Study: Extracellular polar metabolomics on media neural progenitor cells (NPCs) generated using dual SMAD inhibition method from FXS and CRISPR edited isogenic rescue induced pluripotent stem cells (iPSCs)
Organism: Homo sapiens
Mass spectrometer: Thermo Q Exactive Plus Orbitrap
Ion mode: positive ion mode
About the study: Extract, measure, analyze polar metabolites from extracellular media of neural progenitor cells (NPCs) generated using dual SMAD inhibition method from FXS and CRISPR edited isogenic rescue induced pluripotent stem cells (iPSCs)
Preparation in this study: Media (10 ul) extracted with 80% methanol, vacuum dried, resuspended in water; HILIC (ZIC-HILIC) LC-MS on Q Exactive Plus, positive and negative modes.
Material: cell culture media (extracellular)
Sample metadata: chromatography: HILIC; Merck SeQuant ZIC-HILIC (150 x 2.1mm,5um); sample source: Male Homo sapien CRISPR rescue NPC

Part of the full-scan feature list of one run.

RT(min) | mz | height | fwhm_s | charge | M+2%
9.63 | 129.055 | 4.8e4 | 13 | - | -
9.63 | 128.107 | 4.4e4 | 13 | - | -
9.65 | 244.066 | 1.1e5 | 12 | - | -
9.67 | 425.065 | 1.2e5 | 14 | - | -
9.67 | 119.085 | 1.0e5 | 113 | - | -
9.67 | 174.160 | 7.6e4 | 65 | - | -
9.67 | 192.102 | 6.9e4 | 27 | - | -
9.67 | 292.186 | 6.7e4 | 10 | - | -
9.67 | 172.108 | 4.1e4 | 11 | - | -
9.70 | 403.083 | 2.9e5 | 10 | - | -
9.70 | 260.044 | 9.0e4 | 10 | - | -
9.70 | 105.106 | 8.4e4 | 7 | - | -
9.70 | 156.991 | 7.2e4 | 93 | - | -
9.70 | 339.373 | 6.4e4 | 13 | - | -
9.72 | 385.073 | 1.2e5 | 16 | - | -
9.72 | 117.066 | 5.7e4 | 11 | - | -
9.72 | 166.046 | 4.7e4 | 9 | - | -
9.75 | 173.201 | 6.6e4 | 66 | - | -
9.75 | 116.127 | 4.4e4 | 10 | - | -
9.75 | 97.040 | 4.4e4 | 9 | - | -
9.75 | 140.107 | 4.1e4 | 22 | - | -
9.77 | 237.196 | 4.4e4 | 10 | - | -
9.79 | 104.095 | 3.8e5 | 19 | - | -
9.79 | 248.196 | 7.6e4 | 45 | - | -
9.82 | 128.953 | 2.9e5 | 76 | - | -
9.84 | 140.126 | 8.0e4 | 70 | - | -
9.87 | 182.084 | 2.5e5 | 23 | - | -
9.87 | 326.228 | 9.2e4 | 85 | - | -
9.87 | 180.044 | 6.4e4 | 177 | - | -
9.89 | 221.186 | 3.9e5 | 20 | - | -
9.89 | 124.041 | 2.0e5 | 34 | - | -
9.89 | 311.944 | 8.7e4 | 32 | - | -
9.89 | 280.983 | 6.9e4 | 10 | - | -
9.91 | 383.217 | 7.5e4 | 14 | - | -
9.91 | 278.994 | 6.0e4 | 59 | - | -
9.91 | 256.983 | 5.4e4 | 11 | - | -
9.94 | 137.984 | 9.6e4 | 80 | - | -
9.94 | 302.168 | 7.4e4 | 34 | - | -
9.94 | 87.044 | 4.9e4 | 14 | - | -
9.96 | 104.121 | 5.0e5 | 9 | - | -
